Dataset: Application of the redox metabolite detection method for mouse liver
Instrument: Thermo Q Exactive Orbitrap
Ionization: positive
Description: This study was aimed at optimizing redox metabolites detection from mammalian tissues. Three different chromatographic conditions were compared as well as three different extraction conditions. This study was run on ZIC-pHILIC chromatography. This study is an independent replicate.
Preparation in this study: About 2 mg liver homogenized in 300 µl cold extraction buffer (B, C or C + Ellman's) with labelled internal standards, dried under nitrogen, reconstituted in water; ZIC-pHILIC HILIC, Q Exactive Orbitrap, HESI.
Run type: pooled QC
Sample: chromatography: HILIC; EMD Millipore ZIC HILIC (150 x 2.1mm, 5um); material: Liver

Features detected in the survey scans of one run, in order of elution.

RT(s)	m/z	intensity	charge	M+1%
1185	398.872	3.8e4	-	-
1185	487.840	2.4e4	-	-
1185	637.779	2.2e4	-	-
1185	535.265	2.2e4	-	-
1185	906.773	2.2e4	-	-
1185	466.841	2.1e4	-	-
1185	191.128	1.9e4	-	-
1185	124.112	1.6e4	-	-
1187	592.802	7.9e4	-	-
1187	530.830	7.5e4	-	-
1187	420.866	6.3e4	-	-
1187	586.785	5.6e4	-	-
1187	698.792	4.3e4	-	-
1187	398.884	4.2e4	-	-
1187	764.737	4.0e4	-	-
1187	804.756	3.1e4	-	-
1187	590.806	2.7e4	-	-
1187	425.287	2.6e4	-	-
1187	276.914	2.3e4	-	-
1187	381.877	2.3e4	-	-
1187	656.776	2.2e4	-	-
1187	251.070	2.1e4	-	-
1187	738.810	2.0e4	-	-
1187	316.905	1.8e4	-	-
1188	414.850	1.1e5	-	-
1188	658.774	8.9e4	-	-
1188	614.810	6.5e4	-	-
1188	352.899	4.7e4	-	-
1188	418.871	4.4e4	-	-
1188	128.950	4.1e4	-	-
1188	346.895	4.0e4	-	-
1188	551.812	3.9e4	-	-
1188	273.167	3.4e4	-	-
1188	275.913	3.1e4	-	-
1188	632.846	3.0e4	-	-
1188	155.047	2.1e4	-	-
1188	576.410	2.0e4	-	-
1188	319.895	1.8e4	-	-
1188	504.836	1.7e4	-	-
1188	152.071	1.7e4	-	-
1188	558.249	1.6e4	-	-
1190	252.928	1.1e5	-	-
1190	652.757	5.7e4	-	-
1190	378.905	4.2e4	-	-
1190	720.773	4.1e4	-	-
1190	412.866	3.2e4	-	-
1190	112.095	2.0e4	-	-
1190	266.897	2.0e4	-	-
1190	211.200	1.8e4	-	-
1191	592.828	5.6e4	-	-
1191	498.830	2.8e4	-	-
1191	190.050	2.4e4	-	-
1191	208.133	1.9e4	-	-
1191	488.358	1.9e4	-	-
1191	201.160	1.8e4	-	-
1191	472.833	1.8e4	-	-
1193	306.902	3.7e4	-	-
1193	676.769	2.4e4	-	-
1193	366.869	2.1e4	-	-
1193	550.217	1.8e4	-	-
1193	124.097	1.6e4	-	-
1194	89.107	2.5e4	-	-
1194	137.071	1.6e4	-	-
1194	175.131	1.6e4	-	-
1196	196.967	2.0e4	-	-
1197	139.018	7.1e4	-	-
1197	139.050	5.6e4	-	-
1197	388.850	2.7e4	-	-
1197	145.122	2.2e4	-	-
1197	494.814	2.2e4	-	-
1197	84.044	2.2e4	-	-
1197	620.436	2.2e4	-	-
1197	239.102	2.1e4	-	-
1197	90.055	2.1e4	-	-
1197	167.082	2.1e4	-	-
1197	450.851	1.9e4	-	-
1197	142.006	1.8e4	-	-
1197	114.055	1.8e4	-	-
1197	214.180	1.7e4	-	-
1197	405.299	1.6e4	-	-
1199	462.820	5.4e4	-	-
1199	568.783	3.7e4	-	-
1199	280.162	2.5e4	-	-
1199	163.079	1.8e4	-	-
1200	502.812	3.1e4	-	-
1200	608.776	1.9e4	-	-
1200	674.747	1.8e4	-	-
1202	396.848	1.0e5	-	-
1202	708.725	3.1e4	-	-
1202	330.876	2.6e4	-	-
1202	436.840	2.2e4	-	-
1202	159.138	2.0e4	-	-
1202	362.870	2.0e4	-	-
1203	390.830	3.6e4	-	-
1203	302.902	2.7e4	-	-
1203	584.757	1.9e4	-	-
1203	200.951	1.7e4	-	-
1203	75.094	1.7e4	-	-
1203	251.047	1.7e4	-	-
1205	356.855	1.1e5	-	-
1205	334.874	4.9e4	-	-
1205	440.838	2.5e4	-	-
1205	562.767	1.8e4	-	-
1205	234.134	1.7e4	-	-
1206	412.822	6.4e4	-	-
1206	324.859	5.1e4	-	-
1206	478.793	4.2e4	-	-
1206	430.823	3.2e4	-	-
1206	268.902	2.9e4	-	-
1206	418.856	2.7e4	-	-
1206	274.944	2.5e4	-	-
1206	297.960	2.4e4	-	-
1206	273.960	2.2e4	-	-
1206	338.851	2.1e4	-	-
1206	277.179	2.0e4	-	-
1208	196.938	6.0e4	-	-
1208	224.912	4.8e4	-	-
1208	350.847	3.2e4	-	-
1208	300.895	3.1e4	-	-
1208	252.890	1.9e4	-	-
1208	434.830	1.9e4	-	-
1208	374.828	1.7e4	-	-
1208	284.875	1.6e4	-	-
1208	446.797	1.6e4	-	-
1209	372.829	8.2e4	-	-
1209	284.867	5.0e4	-	-
1209	494.767	3.5e4	-	-
1209	472.786	2.1e4	-	-
1209	416.373	1.9e4	-	-
1209	96.044	1.8e4	-	-
1209	456.812	1.8e4	-	-
1209	159.157	1.7e4	-	-
1211	218.896	1.1e5	-	-
1211	222.917	3.4e4	-	-
1211	190.050	2.7e4	-	-
1211	202.918	2.4e4	-	-
1211	308.856	2.3e4	-	-
1211	355.105	2.1e4	-	-
1211	240.886	2.0e4	-	-
1211	213.185	1.8e4	-	-
1212	340.833	5.0e4	-	-
1212	428.796	4.0e4	-	-
1212	74.098	3.7e4	-	-
1212	378.871	3.3e4	-	-
1212	406.804	2.9e4	-	-
1212	74.098	2.3e4	-	-
1212	610.691	2.1e4	-	-
1212	304.862	1.8e4	-	-
1212	152.924	1.8e4	-	-
1212	278.883	1.7e4	-	-
1214	390.802	1.8e4	-	-
1214	200.201	1.7e4	-	-
1215	388.803	7.4e4	-	-
1215	420.797	2.3e4	-	-
1215	111.117	2.0e4	-	-
1215	84.911	1.9e4	-	-
1215	82.014	1.9e4	-	-
1217	444.770	5.1e4	-	-
1217	356.807	4.9e4	-	-
1217	510.742	3.5e4	-	-
1217	406.775	2.6e4	-	-
1217	238.180	2.2e4	-	-
1217	210.112	1.9e4	-	-
1217	173.165	1.7e4	-	-
1217	294.206	1.7e4	-	-
1217	87.092	1.6e4	-	-
1218	139.018	6.7e4	-	-
1218	112.095	2.0e4	-	-
1218	165.091	2.0e4	-	-
1218	632.678	1.9e4	-	-
1218	164.128	1.8e4	-	-
1218	145.019	1.6e4	-	-
1220	404.777	7.9e4	-	-
1220	526.716	3.7e4	-	-
1220	212.912	3.6e4	-	-
1220	251.070	1.9e4	-	-
1220	152.071	1.9e4	-	-
1220	405.299	1.9e4	-	-
1220	532.384	1.7e4	-	-
1223	382.796	5.8e4	-	-
1223	384.794	2.1e4	-	-
1223	138.066	1.8e4	-	-
1223	182.009	1.7e4	-	-
1224	284.837	7.0e4	-	-
1224	466.778	3.1e4	-	-
1224	332.331	1.6e4	-	-
1226	340.804	4.4e4	-	-
1226	438.752	4.2e4	-	-
1226	520.698	2.7e4	-	-
1226	664.628	1.7e4	-	-
1226	184.133	1.7e4	-	-
1227	139.018	4.9e4	-	-
1227	370.800	2.0e4	-	-
1227	642.639	2.0e4	-	-
1227	195.138	2.0e4	-	-
1227	626.666	1.9e4	-	-
1227	440.750	1.8e4	-	-
1229	316.815	5.0e4	-	-
1229	98.984	3.5e4	-	-
1229	544.752	2.9e4	-	-
1229	121.086	2.0e4	-	-
1229	436.771	1.8e4	-	-
1229	344.839	1.8e4	-	-
1229	414.790	1.6e4	-	-
1229	239.102	1.6e4	-	-
1229	544.716	1.6e4	-	-
1229	154.123	1.6e4	-	-
1230	360.813	3.3e4	-	-
1230	536.674	2.1e4	-	-
1230	478.744	1.7e4	-	-
1232	316.785	4.7e4	-	-
1232	566.734	1.9e4	-	-
1232	760.217	1.9e4	-	-
1233	300.811	1.0e5	-	-
1233	398.770	6.1e4	-	-
1233	260.857	4.1e4	-	-
1233	332.789	3.8e4	-	-
1233	542.690	3.5e4	-	-
1233	294.858	2.4e4	-	-
1233	400.768	2.1e4	-	-
1233	162.099	2.0e4	-	-
1233	268.190	1.9e4	-	-
1233	604.689	1.8e4	-	-
1233	193.122	1.7e4	-	-
1235	243.980	9.0e4	-	-
1235	420.751	8.0e4	-	-
1235	218.866	5.4e4	-	-
1235	198.923	5.1e4	-	-
1235	372.781	4.7e4	-	-
1235	370.753	3.8e4	-	-
1235	560.725	3.8e4	-	-
1235	476.718	3.4e4	-	-
1235	558.663	2.9e4	-	-
1235	180.872	2.8e4	-	-
1235	138.919	2.8e4	-	-
1235	582.707	2.6e4	-	-
1235	492.692	1.9e4	-	-
1235	278.829	1.7e4	-	-
1235	227.200	1.7e4	-	-
1236	314.787	1.2e5	-	-
1236	250.843	6.6e4	-	-
1236	436.725	5.7e4	-	-
1236	254.865	4.5e4	-	-
1236	422.749	3.1e4	-	-
1236	176.872	2.8e4	-	-
1236	462.741	2.5e4	-	-
1236	438.723	2.5e4	-	-
1236	498.726	2.4e4	-	-
1236	478.715	2.2e4	-	-
1236	320.836	2.1e4	-	-
1236	606.752	1.9e4	-	-
1236	658.610	1.7e4	-	-
1236	336.810	1.7e4	-	-
1236	288.006	1.6e4	-	-
1236	576.663	1.6e4	-	-
1238	354.779	1.0e5	-	-
1238	250.897	4.7e4	-	-
1238	376.787	3.3e4	-	-
1238	376.803	2.8e4	-	-
1238	414.743	2.3e4	-	-
1239	232.841	8.2e4	-	-
1239	356.778	4.9e4	-	-
1239	460.744	4.1e4	-	-
1239	454.726	3.6e4	-	-
1239	410.819	2.5e4	-	-
1239	560.689	2.0e4	-	-
1239	644.708	1.8e4	-	-
1239	252.841	1.8e4	-	-
1239	228.886	1.7e4	-	-
1241	172.919	6.9e4	-	-
1241	276.831	4.9e4	-	-
1241	98.984	3.4e4	-	-
1241	482.751	3.1e4	-	-
1241	460.770	2.6e4	-	-
1241	74.098	2.3e4	-	-
1241	388.755	2.2e4	-	-
1242	96.928	6.0e4	-	-
1242	139.018	5.8e4	-	-
1242	234.840	2.4e4	-	-
1242	420.797	1.6e4	-	-
1244	177.879	2.1e4	-	-
1244	304.862	1.6e4	-	-
1245	215.164	2.5e4	-	-
1245	159.138	1.6e4	-	-
1247	274.858	2.9e4	-	-
1247	230.175	1.9e4	-	-
1247	232.886	1.9e4	-	-
1247	112.095	1.7e4	-	-
1248	161.905	2.5e4	-	-
1250	208.133	2.0e4	-	-
1253	211.200	2.1e4	-	-
1253	201.160	1.9e4	-	-
